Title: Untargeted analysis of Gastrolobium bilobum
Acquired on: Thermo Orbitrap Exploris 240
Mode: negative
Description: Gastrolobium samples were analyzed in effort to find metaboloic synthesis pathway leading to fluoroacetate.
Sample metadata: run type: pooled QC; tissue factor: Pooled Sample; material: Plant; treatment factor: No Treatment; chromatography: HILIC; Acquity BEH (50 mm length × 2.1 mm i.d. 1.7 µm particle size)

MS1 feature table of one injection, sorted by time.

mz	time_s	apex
147.947	79	4.1e4
165.019	79	3.5e4
271.030	79	1.8e5
405.050	79	1.5e5
495.107	79	1.3e5
256.962	79	1.2e5
421.024	79	1.1e5
161.943	79	8.5e4
174.926	79	8.3e4
296.981	79	4.5e4
343.970	79	3.6e4
118.927	79	3.0e4
441.198	79	1.5e5
263.067	79	1.0e5
160.918	79	6.4e4
206.932	79	5.5e4
221.030	79	3.9e4
533.063	79	3.8e4
351.057	79	1.7e5
235.048	79	1.1e5
467.151	79	6.5e4
308.985	79	6.3e4
274.973	79	6.2e4
68.996	79	6.0e4
353.053	79	4.8e4
179.933	79	4.4e4
288.094	79	4.0e4
587.221	79	3.9e4
467.213	79	3.9e4
465.153	80	2.1e5
237.939	80	1.9e5
273.004	80	1.2e5
304.013	80	6.2e4
257.988	80	6.1e4
335.077	80	5.1e4
243.088	80	4.1e4
257.030	80	3.0e5
421.165	80	2.9e5
492.172	80	2.7e5
429.177	80	2.3e5
